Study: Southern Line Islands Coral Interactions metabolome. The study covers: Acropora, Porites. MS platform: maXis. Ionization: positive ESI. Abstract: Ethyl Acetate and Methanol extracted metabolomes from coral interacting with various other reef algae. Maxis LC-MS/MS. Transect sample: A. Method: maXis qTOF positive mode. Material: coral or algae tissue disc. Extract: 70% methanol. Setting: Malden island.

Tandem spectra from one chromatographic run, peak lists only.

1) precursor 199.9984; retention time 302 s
58.9040 23.8%; 114.9648 26.2%; 117.0699 34.9%; 120.9476 31.0%; 121.0636 34.9%; 122.9498 28.6%; 124.9507 20.6%; 126.9812 28.6%; 138.9501 54.0%; 140.9597 26.2%; 156.9719 39.7%; 157.9608 23.8%; 158.9670 58.7%; 166.9528 31.0%; 174.9720 27.8%; 176.9810 100.0%

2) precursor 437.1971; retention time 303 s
107.0336 57.1%; 113.0904 68.3%; 129.9930 69.8%; 131.0024 71.4%; 161.0955 52.4%; 189.0345 54.0%; 201.0380 47.6%; 206.8790 57.1%; 207.2370 63.5%; 208.1089 71.4%; 232.0274 49.2%; 235.1300 50.8%; 256.8925 50.8%; 264.8841 61.9%; 266.0937 58.7%; 271.0842 44.5%; 275.1562 47.6%; 289.1294 74.6%; 295.1198 68.3%; 295.8451 49.2%; 303.1228 55.6%; 310.1699 87.3%; 322.8492 90.5%; 325.1025 44.5%; 328.9175 36.5%; 331.0941 68.3%; 336.9042 98.4%; 339.1351 60.3%; 340.0080 100.0%; 345.0507 39.7%; 351.2189 66.7%; 360.3488 66.7%; 360.8817 46.0%; 371.2353 41.3%; 373.2551 69.8%; 435.1978 44.5%

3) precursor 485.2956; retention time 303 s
135.0956 40.3%; 146.0955 30.6%; 157.1264 40.3%; 175.1097 27.4%; 189.1249 29.8%; 252.1234 41.1%; 255.1124 30.6%; 295.8348 39.5%; 307.8538 33.1%; 316.1964 29.0%; 337.2614 65.3%; 338.2474 40.3%; 339.2634 27.4%; 342.1546 36.3%; 343.0867 30.6%; 365.1858 29.0%; 366.2744 34.7%; 366.3963 28.2%; 387.2380 28.2%; 389.9883 37.9%; 402.9109 29.8%; 408.6652 46.8%; 410.8276 29.0%; 411.2069 33.1%; 411.7722 47.6%; 412.2809 100.0%; 413.2880 55.7%; 414.2921 37.9%; 415.2974 29.8%; 418.8580 35.5%; 430.2939 47.6%; 431.3018 34.7%; 443.1768 29.8%; 462.2363 32.3%; 470.0872 34.7%; 483.2664 33.9%

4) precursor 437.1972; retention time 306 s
164.9173 16.2%; 190.0512 23.4%; 201.0550 18.5%; 235.0722 11.3%; 248.1416 15.8%; 251.1259 18.5%; 265.0948 14.9%; 270.9959 17.6%; 275.1564 8.6%; 278.8631 9.5%; 281.1878 15.3%; 297.8959 19.8%; 301.1027 12.2%; 307.1943 8.1%; 313.2025 12.2%; 317.1103 22.5%; 318.9417 24.8%; 335.9138 14.4%; 345.1766 23.4%; 348.1820 25.7%; 349.8701 15.8%; 358.8279 13.1%; 360.2205 14.9%; 361.2752 13.1%; 375.4426 25.7%; 394.3477 6.3%; 396.1996 9.9%; 407.2614 17.1%; 411.8127 11.7%; 427.8552 15.3%; 437.1942 100.0%

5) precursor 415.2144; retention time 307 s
97.0977 35.0%; 104.0589 35.8%; 113.0058 23.3%; 119.0856 100.0%; 130.1565 40.0%; 133.0998 46.7%; 133.1755 25.8%; 135.0841 35.0%; 135.1194 46.7%; 139.0733 25.8%; 140.1410 36.7%; 159.1187 33.3%; 163.0135 35.0%; 163.1076 36.7%; 166.0028 42.5%; 172.1254 41.7%; 185.1066 27.5%; 188.1518 27.5%; 194.0921 42.5%; 224.9726 24.2%; 227.1481 28.3%; 230.1547 30.0%; 262.2443 22.5%; 267.2802 30.0%; 270.9926 43.3%; 275.8931 40.0%; 288.8859 42.5%; 295.3662 23.3%; 301.0025 20.8%; 306.1487 40.8%; 332.2179 30.8%; 367.2084 34.2%; 371.2377 35.8%; 372.2792 30.0%; 385.2667 17.5%; 399.2281 34.2%

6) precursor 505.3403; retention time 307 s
109.9399 1.9%; 140.1385 5.3%; 219.0239 3.1%; 234.7853 3.3%; 249.1113 2.1%; 250.1679 2.9%; 250.9870 3.5%; 251.1731 2.4%; 254.9947 3.5%; 256.1338 3.4%; 276.1244 2.8%; 292.9356 3.1%; 293.0889 2.6%; 294.1461 4.1%; 302.0081 3.9%; 304.0487 3.1%; 321.1242 2.5%; 329.1630 2.3%; 333.1471 2.8%; 335.1554 2.6%; 337.9156 2.8%; 364.6839 4.1%; 367.2006 3.3%; 391.3219 2.2%; 400.2148 3.0%; 410.2590 3.5%; 416.8198 2.4%; 438.2965 2.8%; 458.4954 3.1%; 472.2646 2.4%; 482.8159 2.3%; 486.3077 2.6%; 487.0585 3.7%; 503.4283 2.6%; 503.4632 2.6%; 505.3345 100.0%

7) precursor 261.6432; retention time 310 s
105.0706 84.0%; 107.0864 67.0%; 114.0893 54.2%; 134.9427 45.8%; 152.0412 47.9%; 158.0807 51.1%; 167.0041 51.1%; 172.9407 45.8%; 176.9791 50.0%; 190.0701 52.1%; 195.1051 46.8%; 206.1150 64.9%; 209.1176 45.8%; 213.7800 57.5%; 214.1264 53.2%; 218.0997 53.2%; 222.1422 100.0%; 223.1073 52.1%; 231.1547 52.1%; 232.0695 46.8%; 235.1236 57.5%; 244.1257 48.9%; 252.1926 47.9%; 253.1290 45.8%; 260.1145 50.0%

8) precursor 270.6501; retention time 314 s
91.0542 72.1%; 109.0693 70.6%; 123.0822 73.5%; 169.0526 75.0%; 174.0787 70.6%; 179.1357 64.7%; 182.0672 72.1%; 190.0812 64.7%; 194.1591 75.0%; 198.0464 67.6%; 207.1060 100.0%; 211.1244 76.5%; 212.0440 67.6%; 212.9138 67.6%; 213.1230 82.4%; 217.1104 89.7%; 219.0503 63.2%; 222.2580 70.6%; 224.0151 60.3%; 224.1343 73.5%; 231.1428 61.8%; 235.1270 98.5%; 253.1387 67.6%

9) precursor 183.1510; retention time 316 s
97.9595 56.1%; 97.9917 34.7%; 98.9616 31.6%; 98.9815 41.8%; 99.9680 28.6%; 100.9295 30.6%; 110.9564 51.0%; 112.9210 33.7%; 113.9660 93.9%; 116.9714 100.0%; 124.9795 60.2%; 126.9676 38.8%; 133.9813 61.2%; 138.9769 27.5%; 152.9556 51.0%; 156.9691 36.7%; 167.0041 60.2%; 174.9726 44.9%

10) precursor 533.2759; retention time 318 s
136.9315 19.6%; 164.9222 23.2%; 171.0250 20.1%; 173.1398 21.1%; 179.1010 21.7%; 235.1725 21.1%; 241.9105 18.0%; 255.0771 22.2%; 255.1189 20.1%; 258.9123 18.0%; 265.1722 16.0%; 281.1274 19.6%; 311.9312 17.5%; 313.9597 26.8%; 317.0708 15.5%; 329.1338 19.6%; 355.9566 20.1%; 369.1517 22.2%; 370.6944 32.0%; 371.6799 24.7%; 376.8703 18.0%; 405.2229 16.0%; 414.8793 16.0%; 418.2550 23.7%; 428.9751 21.1%; 433.9402 27.8%; 434.2512 15.5%; 437.2467 21.7%; 445.2234 18.0%; 449.2473 22.7%; 453.8106 19.1%; 456.8046 23.2%; 458.0774 23.7%; 470.9890 18.0%; 514.0309 27.3%; 533.2781 100.0%

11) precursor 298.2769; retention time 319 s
97.0623 38.3%; 107.0831 31.7%; 118.9835 29.2%; 119.0877 36.7%; 120.0519 36.7%; 120.0802 39.2%; 121.1031 45.8%; 122.1017 40.0%; 140.1126 39.2%; 145.0988 38.3%; 159.0232 31.7%; 159.0709 28.3%; 161.1359 41.7%; 168.9415 32.5%; 175.9588 28.3%; 184.0951 26.7%; 185.0388 28.3%; 186.1314 31.7%; 187.1130 41.7%; 187.9688 25.8%; 190.9219 33.3%; 201.0816 100.0%; 206.1039 45.8%; 208.2036 30.0%; 212.1508 41.7%; 219.0925 65.0%; 221.0285 31.7%; 223.1254 29.2%; 233.1018 40.8%; 236.9310 29.2%; 237.1128 40.8%; 238.9265 34.2%; 244.9664 28.3%; 245.1470 37.5%; 250.2560 36.7%; 280.2973 35.0%

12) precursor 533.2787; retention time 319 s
110.1048 13.6%; 195.1110 16.3%; 219.0933 19.7%; 243.2157 12.5%; 246.1328 18.9%; 248.1478 15.9%; 250.1710 14.8%; 257.0807 20.8%; 269.0661 14.8%; 276.0682 21.6%; 277.1175 18.9%; 302.1568 12.5%; 305.1185 15.9%; 324.9123 15.5%; 337.3780 14.8%; 361.2636 12.5%; 362.2933 19.7%; 363.2031 12.1%; 365.1553 15.9%; 366.0420 16.7%; 367.1738 12.9%; 376.8822 16.3%; 381.0045 18.9%; 385.3134 16.7%; 393.4311 18.6%; 405.1071 14.0%; 417.1008 13.6%; 417.2424 13.6%; 431.1382 17.0%; 450.8437 11.7%; 476.9647 18.2%; 482.1688 15.5%; 494.0453 16.7%; 494.1471 12.5%; 511.1340 15.1%; 533.2732 100.0%

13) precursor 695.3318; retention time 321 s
157.0090 13.3%; 198.9745 12.5%; 247.0106 17.8%; 297.3288 10.4%; 313.1525 16.6%; 330.1563 15.4%; 341.1975 17.8%; 356.1516 23.7%; 374.9252 8.7%; 416.8313 18.7%; 419.1874 6.2%; 421.2151 13.7%; 423.2067 17.8%; 437.1904 35.7%; 438.2056 16.2%; 443.9055 20.3%; 453.1682 14.9%; 462.1072 22.4%; 465.3173 7.9%; 491.0851 10.4%; 497.3237 16.2%; 520.5446 13.3%; 521.1032 11.2%; 532.8680 7.9%; 535.8171 16.6%; 545.2521 15.4%; 554.2305 11.2%; 562.9988 10.4%; 573.1074 9.5%; 586.7623 16.2%; 602.3272 18.3%; 610.9482 6.2%; 680.3022 9.5%; 690.9387 14.9%; 692.6400 10.8%; 695.3250 100.0%

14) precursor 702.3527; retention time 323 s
107.9621 33.3%; 118.9747 30.8%; 119.0854 36.7%; 135.9991 30.0%; 162.1377 28.3%; 163.0590 31.7%; 199.1402 31.7%; 215.1528 28.3%; 245.2184 33.3%; 246.2324 29.2%; 251.2421 25.8%; 260.2313 41.7%; 261.0365 35.8%; 262.2539 100.0%; 263.2561 30.8%; 273.0897 35.0%; 280.2646 25.8%; 281.2662 36.7%; 281.3074 56.7%; 324.1983 42.5%; 423.8170 33.3%; 437.1947 26.7%; 439.2088 31.7%; 492.3694 38.3%; 493.4565 32.5%; 506.2672 30.8%; 539.5877 29.2%; 562.7485 34.2%; 589.8084 26.7%; 594.0066 37.5%; 604.8926 28.3%; 607.7547 28.3%; 653.2350 47.5%; 658.4084 30.0%; 699.3402 38.3%; 700.3529 53.3%

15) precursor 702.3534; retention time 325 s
91.0542 32.8%; 118.0906 33.6%; 184.0544 37.9%; 238.1577 37.9%; 244.2190 35.4%; 245.2261 42.2%; 258.0322 31.0%; 262.2493 100.0%; 263.2543 47.4%; 275.0766 29.3%; 280.2666 78.5%; 281.2674 31.9%; 286.8323 31.9%; 287.1357 37.9%; 292.8262 39.6%; 364.1287 31.9%; 406.1929 29.3%; 413.2592 35.4%; 433.7534 31.0%; 437.1937 90.5%; 438.1959 46.6%; 439.1880 33.6%; 449.5382 31.9%; 465.1843 28.4%; 478.4127 44.8%; 488.8032 29.3%; 490.1726 33.6%; 513.4713 36.2%; 536.7944 28.4%; 537.8832 32.8%; 575.0292 32.8%; 661.2612 29.3%; 677.9009 32.8%; 699.3573 54.3%; 700.3739 43.1%; 702.3528 31.0%

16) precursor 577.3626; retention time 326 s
117.0935 50.0%; 119.0854 76.7%; 137.0549 61.7%; 166.0820 66.7%; 180.9971 83.3%; 181.0479 76.7%; 212.8701 81.7%; 225.1065 75.0%; 237.1114 56.7%; 278.2049 66.7%; 280.2669 50.0%; 293.3577 53.4%; 307.1553 50.0%; 311.1692 75.0%; 313.1067 45.0%; 327.2875 66.7%; 332.8633 73.4%; 343.9752 48.3%; 394.9083 100.0%; 409.2793 65.0%; 411.8401 50.0%; 435.2884 38.3%; 437.1798 35.0%; 437.9583 40.0%; 444.9838 71.7%; 459.0659 38.3%; 470.8462 73.4%; 501.2061 50.0%; 511.2997 45.0%; 514.7664 35.0%; 535.0157 58.4%; 561.1773 50.0%; 561.3707 80.0%; 563.2349 66.7%; 574.3802 46.7%; 575.3177 53.4%

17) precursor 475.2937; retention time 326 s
135.0907 18.5%; 153.0195 20.5%; 166.0794 18.0%; 222.9854 22.0%; 223.1251 29.5%; 242.9268 21.5%; 250.1756 100.0%; 266.1582 27.5%; 269.9217 20.0%; 295.1945 17.5%; 297.0577 22.0%; 301.1021 20.5%; 314.1465 21.0%; 320.9026 25.0%; 329.2528 16.5%; 347.6652 17.5%; 349.1587 20.5%; 353.4262 26.5%; 354.9095 16.5%; 362.8726 17.0%; 369.8784 17.5%; 372.2554 19.5%; 381.9447 16.5%; 394.8648 16.0%; 399.9593 21.5%; 404.4578 16.0%; 406.3252 16.0%; 406.9152 17.0%; 429.2737 28.5%; 430.2990 17.0%; 431.8859 16.0%; 432.8750 27.0%; 438.7376 18.0%; 461.8376 29.5%; 473.2462 21.0%; 475.2872 88.0%

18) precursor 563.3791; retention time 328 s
135.0585 28.4%; 158.9879 24.7%; 184.0734 21.0%; 200.1076 21.0%; 209.8408 29.0%; 254.1784 19.8%; 273.1985 32.1%; 283.0155 24.7%; 294.0469 26.5%; 317.1311 29.0%; 324.8295 27.1%; 335.1733 21.6%; 338.0983 22.2%; 338.2557 30.9%; 369.1479 19.8%; 384.9342 19.8%; 387.0653 22.2%; 391.2783 21.6%; 394.8375 19.8%; 412.7861 27.8%; 418.9025 25.3%; 444.7448 22.2%; 446.4842 27.1%; 449.9816 23.5%; 461.2180 34.6%; 464.8455 21.6%; 470.8034 19.8%; 488.9883 24.1%; 496.8093 27.8%; 497.7947 22.2%; 523.1729 22.8%; 542.3471 27.8%; 545.0759 25.3%; 561.3098 23.5%; 561.3728 31.5%; 563.3807 100.0%

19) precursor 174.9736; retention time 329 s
91.0163 40.6%; 94.8999 32.6%; 116.9773 37.7%; 120.9388 21.7%; 120.9541 6.5%; 122.1082 36.2%; 126.0633 31.9%; 134.9442 28.3%; 138.9629 25.4%; 142.9967 27.5%; 156.9592 100.0%; 158.9955 29.0%; 174.9726 21.0%

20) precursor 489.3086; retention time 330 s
95.0513 20.4%; 201.0071 18.5%; 220.9488 25.5%; 223.0929 19.0%; 228.1422 16.7%; 234.8770 19.4%; 239.0160 21.8%; 254.1598 17.1%; 267.2054 15.7%; 269.1577 19.0%; 273.9363 16.2%; 277.1442 25.0%; 283.1571 21.3%; 284.9081 23.1%; 297.2197 23.1%; 301.8907 32.4%; 313.2061 21.8%; 325.2822 15.7%; 337.1209 22.2%; 342.0776 19.0%; 345.9611 25.0%; 357.1335 19.0%; 357.1636 19.9%; 377.1183 16.7%; 405.1750 17.6%; 411.8492 15.7%; 418.2435 16.7%; 428.9016 19.0%; 446.8425 19.0%; 448.8600 19.0%; 448.9233 28.7%; 451.3217 20.4%; 455.9890 16.2%; 464.8612 17.1%; 487.2697 16.2%; 489.3078 100.0%

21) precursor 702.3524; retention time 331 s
77.0425 20.9%; 107.9622 17.0%; 130.0724 24.8%; 187.1511 20.4%; 202.1542 26.2%; 231.0674 19.4%; 243.2095 21.4%; 245.2210 21.4%; 254.8708 19.4%; 260.2352 18.0%; 261.0378 20.9%; 261.0691 16.5%; 261.2398 27.7%; 262.2541 86.9%; 263.2553 18.0%; 264.2694 18.4%; 265.2664 21.4%; 273.1362 21.9%; 280.1407 21.9%; 280.2653 46.1%; 289.0956 17.0%; 317.1491 22.3%; 325.1455 17.0%; 353.2173 22.3%; 403.2146 18.9%; 413.2678 20.4%; 435.3223 16.0%; 437.1867 100.0%; 452.9211 15.5%; 467.9708 18.0%; 522.1723 26.7%; 556.9335 18.4%; 579.2808 17.0%; 699.3539 21.4%; 700.3470 41.7%; 700.5995 16.5%

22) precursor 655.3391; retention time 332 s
107.0872 27.0%; 117.0894 31.9%; 129.0710 23.4%; 132.9918 35.4%; 133.0974 25.5%; 173.1321 29.8%; 175.1175 29.1%; 175.1466 31.2%; 189.1303 29.1%; 205.1307 34.0%; 231.0310 38.3%; 246.1953 27.7%; 253.1611 41.8%; 330.0845 22.7%; 331.2441 29.1%; 332.2250 30.5%; 335.2647 27.0%; 356.0470 37.6%; 395.4194 28.4%; 397.0120 25.5%; 416.3364 23.4%; 426.0660 38.3%; 437.1984 100.0%; 438.1962 51.1%; 438.9342 31.2%; 446.8632 26.2%; 460.7313 22.7%; 503.2452 38.3%; 533.3376 30.5%; 553.5193 26.2%; 555.3940 22.0%; 565.3113 28.4%; 576.8021 26.2%; 591.3522 22.7%; 616.1650 33.3%; 653.3326 31.2%

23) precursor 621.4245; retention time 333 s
115.0715 18.1%; 190.0510 22.5%; 233.1504 16.7%; 294.1767 19.4%; 301.2163 19.4%; 311.2608 16.7%; 346.9534 17.2%; 353.9469 18.1%; 356.1370 20.3%; 358.1643 26.9%; 361.2824 22.5%; 371.3654 25.6%; 399.1641 26.0%; 414.0975 15.4%; 436.0782 16.7%; 437.1931 74.0%; 446.7704 23.4%; 448.7920 25.1%; 451.8329 17.2%; 453.1454 15.4%; 453.2301 18.1%; 463.1436 19.8%; 475.4617 16.7%; 477.7690 17.6%; 478.1214 22.9%; 491.8092 15.9%; 526.8121 19.4%; 528.9843 18.1%; 533.0983 17.2%; 539.2693 22.0%; 550.2321 16.3%; 561.1544 19.4%; 565.3536 27.8%; 578.7632 16.7%; 606.8480 15.9%; 621.4203 100.0%

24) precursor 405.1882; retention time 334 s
94.0622 21.8%; 97.0270 19.3%; 119.0811 18.4%; 126.0320 30.1%; 160.0412 21.3%; 204.0374 21.8%; 225.1007 23.0%; 234.2304 20.9%; 245.2280 35.6%; 260.2463 19.7%; 262.2506 100.0%; 263.2528 37.6%; 275.1230 18.8%; 276.8953 16.3%; 283.0026 17.6%; 289.8471 16.3%; 291.1056 17.2%; 292.8945 17.2%; 301.8556 16.3%; 306.1448 19.7%; 315.1485 20.1%; 321.1132 21.3%; 321.9733 17.6%; 332.0280 51.9%; 333.0345 16.7%; 339.1165 20.9%; 350.0403 80.8%; 351.0508 18.4%; 356.1556 18.8%; 359.2234 18.4%; 367.0744 21.8%; 368.0454 26.4%; 370.2271 16.3%; 375.0565 18.4%; 381.1247 16.7%; 392.0700 18.0%

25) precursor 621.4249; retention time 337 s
105.0639 6.6%; 116.0749 7.5%; 154.0814 7.8%; 177.1222 5.8%; 184.0841 5.4%; 206.0466 7.1%; 227.1418 5.8%; 230.1090 7.6%; 295.1469 8.0%; 317.1382 7.1%; 338.0836 6.3%; 376.9012 8.3%; 414.8388 6.8%; 416.3481 5.4%; 436.0323 5.4%; 437.1975 21.4%; 438.2024 5.9%; 443.0507 6.1%; 446.7365 6.5%; 513.0837 6.5%; 513.7377 6.5%; 519.8276 8.1%; 521.2262 7.6%; 524.1794 7.6%; 525.9580 7.3%; 531.1377 5.6%; 559.7264 8.5%; 572.2885 5.4%; 573.9370 6.5%; 600.3589 6.6%; 602.3795 5.1%; 616.7178 5.4%; 617.9888 5.4%; 618.7559 5.1%; 619.3030 6.3%; 621.4179 100.0%

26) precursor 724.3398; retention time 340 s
133.0698 21.8%; 135.0493 36.1%; 179.1384 26.3%; 180.0613 26.3%; 234.1300 29.3%; 256.0828 28.6%; 262.2505 37.6%; 295.2804 25.6%; 307.1591 20.3%; 309.2276 40.6%; 320.2615 22.6%; 365.0944 21.1%; 427.0604 33.8%; 428.0565 26.3%; 437.1884 100.0%; 438.1948 61.7%; 439.0008 27.1%; 445.0669 66.2%; 446.0724 27.1%; 449.3150 24.8%; 453.1624 32.3%; 454.1671 28.6%; 473.2381 23.3%; 514.5277 22.6%; 516.0774 27.1%; 533.2685 25.6%; 541.2401 38.4%; 546.1315 22.6%; 569.4451 35.3%; 590.8246 39.1%; 593.8860 32.3%; 612.4059 30.1%; 618.9593 22.6%; 680.7963 31.6%; 706.3290 27.8%; 721.3380 35.3%

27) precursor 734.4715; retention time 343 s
189.1306 14.2%; 248.2955 11.8%; 267.2185 12.7%; 315.1889 10.8%; 321.1816 10.5%; 321.2725 30.3%; 322.2726 13.3%; 339.1831 13.6%; 365.1558 14.9%; 369.2252 10.5%; 371.1743 11.8%; 423.2652 11.1%; 427.0531 13.6%; 427.0818 11.5%; 428.0490 11.5%; 437.0978 12.7%; 437.1959 100.0%; 437.2476 12.7%; 438.2015 54.2%; 438.3053 14.9%; 440.1991 10.5%; 445.0777 10.5%; 453.1546 23.8%; 454.0236 13.6%; 460.0443 16.1%; 463.1444 10.5%; 507.0884 14.2%; 508.7705 11.5%; 535.3027 10.8%; 579.9619 9.9%; 638.6938 13.0%; 649.3460 11.1%; 652.7383 10.2%; 661.3243 12.7%; 677.0531 11.8%; 731.4290 12.7%

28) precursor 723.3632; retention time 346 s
76.1106 27.0%; 96.0881 20.2%; 97.0308 21.9%; 162.1250 25.9%; 203.8382 20.2%; 278.7628 18.0%; 291.0170 20.2%; 305.1458 18.0%; 309.1296 23.0%; 312.1389 21.4%; 313.1595 22.5%; 341.0173 25.9%; 352.1140 27.0%; 367.1923 21.4%; 373.2083 22.5%; 385.1135 19.7%; 393.1778 20.8%; 398.1462 18.0%; 417.3393 25.9%; 427.0518 22.5%; 437.1930 100.0%; 438.2000 24.7%; 445.0844 22.5%; 446.2021 28.1%; 454.1791 20.8%; 476.0862 25.3%; 503.6641 28.1%; 518.7614 32.6%; 568.1816 27.5%; 595.8851 20.8%; 610.9972 28.1%; 616.1342 23.0%; 631.4644 26.4%; 671.4799 25.3%; 715.4210 18.5%; 723.3530 57.3%

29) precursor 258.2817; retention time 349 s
68.8904 55.7%; 109.1005 42.8%; 118.9184 62.8%; 119.0747 70.0%; 123.0359 64.3%; 131.0867 60.0%; 132.0831 78.6%; 133.0879 71.4%; 134.0969 65.7%; 135.0817 51.4%; 136.9991 57.1%; 147.1197 71.4%; 148.0457 60.0%; 149.1010 50.0%; 155.0402 45.7%; 157.0466 72.9%; 157.1065 80.0%; 159.1010 100.0%; 168.9544 62.8%; 169.0941 58.6%; 172.9514 52.9%; 175.0626 71.4%; 177.9550 57.1%; 178.9121 65.7%; 181.1259 62.8%; 183.1080 68.6%; 185.1308 77.1%; 186.9605 58.6%; 189.7933 67.1%; 191.9380 72.9%; 198.9214 42.8%; 204.9056 52.9%; 216.9288 51.4%; 233.0471 55.7%; 234.9500 55.7%; 236.9433 67.1%

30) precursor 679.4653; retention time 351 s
61.8889 8.1%; 107.0871 8.7%; 111.0804 8.1%; 119.0877 9.0%; 121.1020 20.8%; 135.1180 9.7%; 145.0521 11.8%; 149.0985 9.2%; 151.1494 8.3%; 158.1184 8.0%; 159.1135 8.3%; 163.0647 9.5%; 163.1176 8.8%; 163.1490 13.6%; 170.1153 8.3%; 173.1320 12.7%; 175.1466 8.1%; 177.1604 21.6%; 179.1384 9.4%; 190.1114 9.2%; 215.1764 10.1%; 217.1839 9.2%; 224.8709 8.1%; 243.2054 19.8%; 261.2227 21.9%; 262.2248 12.7%; 267.1465 8.7%; 346.1976 8.1%; 348.6721 8.8%; 351.2337 8.7%; 353.2613 11.7%; 353.2855 13.4%; 377.1526 8.8%; 437.1918 45.2%; 441.2597 8.7%; 679.4615 100.0%

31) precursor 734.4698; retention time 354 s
107.9661 7.0%; 143.0702 5.9%; 152.0828 8.5%; 275.1198 7.8%; 319.1221 6.3%; 320.2608 6.1%; 321.1663 7.0%; 323.0844 6.5%; 325.1519 5.4%; 325.8413 6.3%; 325.8952 8.8%; 435.0472 6.1%; 437.1920 100.0%; 438.1942 18.7%; 439.1967 6.8%; 447.1356 5.6%; 454.1661 7.0%; 478.2293 6.6%; 494.7788 5.4%; 500.8358 5.3%; 528.0316 6.6%; 533.2673 6.8%; 537.9103 9.0%; 540.8732 5.6%; 555.2331 6.1%; 563.3572 6.6%; 567.2802 5.4%; 584.7867 6.3%; 622.7766 5.3%; 639.1808 5.6%; 653.8958 5.3%; 669.1709 8.3%; 674.9238 7.0%; 675.3892 7.1%; 699.3445 7.3%; 701.3618 6.8%

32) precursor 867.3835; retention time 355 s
200.0482 13.8%; 251.1224 10.5%; 255.1212 13.8%; 295.1190 9.0%; 437.2021 16.2%; 449.2803 13.2%; 450.8130 8.1%; 453.1664 100.0%; 453.2513 12.9%; 453.7351 9.9%; 453.8565 8.4%; 454.1637 49.6%; 454.2764 14.1%; 455.1549 10.2%; 455.1974 18.0%; 456.1490 14.1%; 483.0377 10.2%; 489.1635 14.4%; 514.6169 8.7%; 533.2490 11.4%; 617.4091 11.4%; 642.7015 14.4%; 646.8659 10.2%; 653.0817 15.0%; 694.5211 11.7%; 698.3763 9.6%; 699.1392 11.7%; 705.7012 8.1%; 705.8175 13.8%; 709.8047 8.1%; 719.6216 8.1%; 738.0079 13.5%; 767.8192 10.8%; 771.2699 8.7%; 820.2500 12.3%; 835.1259 9.6%

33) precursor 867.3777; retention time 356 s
295.2870 10.3%; 357.6562 15.9%; 367.1773 10.0%; 385.7037 10.0%; 424.4197 17.2%; 437.1926 11.4%; 438.1835 20.0%; 453.0052 12.1%; 453.1681 100.0%; 454.1736 17.6%; 454.2630 12.8%; 455.1804 31.0%; 455.2150 11.4%; 455.2489 10.0%; 458.8742 10.3%; 475.3182 10.7%; 496.7959 14.1%; 543.4645 11.0%; 564.0479 15.5%; 567.2430 10.3%; 579.5340 18.6%; 587.3171 11.0%; 612.7996 15.9%; 613.8051 16.6%; 660.4530 9.7%; 683.5560 16.9%; 693.0385 11.0%; 697.3093 11.0%; 697.3375 12.4%; 697.3730 17.9%; 709.1218 15.2%; 725.3307 11.0%; 737.1171 10.7%; 802.5630 14.8%; 807.2214 10.7%; 830.0159 16.9%

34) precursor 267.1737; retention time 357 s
73.9798 27.3%; 97.9881 28.0%; 98.9848 100.0%; 104.9987 23.3%; 107.0820 28.7%; 109.1047 29.3%; 111.1156 35.3%; 115.9636 20.0%; 116.0214 26.7%; 119.0834 24.7%; 123.0823 33.3%; 130.0746 26.7%; 133.1020 24.0%; 139.0052 51.3%; 151.0148 22.7%; 152.1126 26.0%; 154.9411 30.7%; 156.9768 26.0%; 165.0016 19.3%; 169.0165 22.0%; 173.0090 34.7%; 173.0509 20.0%; 176.9872 30.0%; 181.0375 36.7%; 181.0910 26.0%; 182.9142 20.7%; 189.0591 22.7%; 211.0940 34.0%; 237.1026 26.7%; 254.1056 32.0%; 261.0369 24.0%

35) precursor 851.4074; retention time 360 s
239.1606 7.6%; 262.2504 9.6%; 289.1325 8.7%; 298.2769 8.5%; 302.9770 9.2%; 317.1630 7.0%; 361.9218 7.2%; 383.2257 7.8%; 407.3331 7.6%; 419.6768 7.2%; 433.2149 8.7%; 435.1973 8.3%; 437.1955 100.0%; 437.2550 9.9%; 437.9730 6.5%; 438.1919 52.5%; 438.2961 6.7%; 439.1632 11.4%; 439.1952 9.0%; 440.2024 9.2%; 440.8039 8.1%; 455.1853 7.6%; 466.6924 9.0%; 474.8325 9.0%; 479.2316 8.1%; 508.0200 7.2%; 533.2820 6.7%; 534.2706 8.3%; 661.7376 9.4%; 677.1760 7.4%; 721.4392 6.5%; 723.3757 6.7%; 759.2685 10.1%; 781.3526 7.4%; 808.0926 7.6%; 809.0264 8.3%

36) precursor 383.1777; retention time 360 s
110.9752 46.1%; 134.1027 47.1%; 137.1319 42.2%; 151.0441 49.0%; 152.0781 46.1%; 156.0431 62.7%; 180.0105 52.9%; 186.9686 39.2%; 193.0922 45.1%; 221.1163 52.9%; 227.0219 39.2%; 228.0576 51.0%; 235.0718 39.2%; 236.0371 39.2%; 238.1087 42.2%; 240.1986 44.1%; 249.0482 44.1%; 250.9111 41.2%; 256.0858 42.2%; 261.0335 47.1%; 283.1265 45.1%; 289.0885 48.0%; 297.0545 44.1%; 302.1453 100.0%; 304.8402 46.1%; 323.1743 39.2%; 331.1228 44.1%; 335.1004 47.1%; 346.0938 41.2%; 358.8765 52.0%; 362.8463 46.1%; 367.1926 81.4%; 374.6788 54.9%; 380.7517 52.0%; 381.1169 46.1%; 383.1720 46.1%

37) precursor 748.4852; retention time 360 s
104.1093 9.4%; 117.0763 17.1%; 160.1192 11.1%; 167.1868 8.8%; 168.1094 11.4%; 198.8848 11.4%; 218.9236 12.8%; 232.1272 9.7%; 232.7705 11.4%; 233.0864 12.0%; 248.2479 10.3%; 255.1471 9.4%; 259.0660 12.0%; 289.1528 11.7%; 291.1633 9.7%; 293.2249 15.1%; 321.0668 12.5%; 333.1685 13.4%; 410.7748 10.3%; 437.1936 100.0%; 438.1998 60.4%; 439.1835 13.4%; 439.1984 11.7%; 441.0421 10.5%; 447.8604 10.0%; 453.1630 9.7%; 455.1047 8.8%; 470.0824 9.4%; 487.9545 15.7%; 496.8714 8.8%; 502.9189 11.4%; 536.2875 11.7%; 621.4471 15.7%; 623.5626 10.3%; 656.5562 9.4%; 742.7531 9.7%

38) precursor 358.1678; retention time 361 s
93.0707 32.2%; 105.0680 30.1%; 110.0608 47.6%; 121.1007 39.2%; 127.0394 36.4%; 147.1171 49.7%; 149.0085 30.8%; 152.9358 30.8%; 159.0079 40.6%; 181.0801 30.8%; 182.0369 30.1%; 185.0466 34.3%; 188.0259 34.3%; 188.9303 35.7%; 191.0338 34.3%; 196.1164 42.0%; 203.1172 32.9%; 206.0919 31.5%; 206.1979 36.4%; 219.0219 33.6%; 220.0499 30.8%; 228.0575 57.3%; 237.0563 32.9%; 255.1215 31.5%; 256.8730 31.5%; 277.1375 100.0%; 293.0528 37.1%; 293.6817 35.7%; 297.1813 30.1%; 300.2910 29.4%; 307.0437 30.8%; 310.1624 35.0%; 310.8814 30.8%; 315.0573 32.2%; 349.1624 39.2%; 349.6647 36.4%

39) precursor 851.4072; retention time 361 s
228.7343 5.1%; 301.3508 9.5%; 309.1223 8.9%; 321.2307 4.5%; 334.2519 7.7%; 340.3268 3.7%; 431.2368 3.7%; 433.1815 5.7%; 433.4218 7.7%; 435.1722 6.1%; 435.2220 5.1%; 436.2773 10.3%; 437.1945 100.0%; 437.2615 6.3%; 438.2020 31.2%; 439.1463 8.1%; 439.2114 7.1%; 444.8453 6.3%; 463.2589 8.3%; 477.1032 7.9%; 499.1274 5.5%; 515.5616 8.3%; 537.3103 7.5%; 555.2571 9.3%; 558.9684 8.1%; 589.3494 4.5%; 644.7221 6.5%; 644.9395 4.5%; 660.6318 4.3%; 665.8806 4.7%; 716.3053 4.1%; 742.7148 6.9%; 768.6585 7.5%; 797.0522 4.3%; 808.0526 6.7%; 808.9977 5.5%

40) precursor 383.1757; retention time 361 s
156.0404 25.7%; 159.1209 27.8%; 185.0087 26.4%; 219.0531 27.1%; 220.9424 29.9%; 226.1679 27.1%; 228.0545 33.3%; 234.9527 25.0%; 235.1663 34.0%; 245.0190 30.6%; 275.1574 25.0%; 278.9224 30.6%; 279.1485 25.0%; 283.1732 27.8%; 284.1487 25.0%; 289.0579 34.7%; 293.1430 35.4%; 293.1805 27.8%; 296.2008 27.1%; 300.8777 25.7%; 302.1495 75.0%; 303.0184 25.7%; 311.0634 25.0%; 312.0687 25.0%; 314.1748 33.3%; 319.9478 29.2%; 320.3965 26.4%; 333.1466 29.9%; 334.0991 36.1%; 338.1091 26.4%; 338.8927 35.4%; 353.1606 25.7%; 360.6543 32.6%; 366.2701 25.0%; 380.7321 25.0%; 383.1738 100.0%
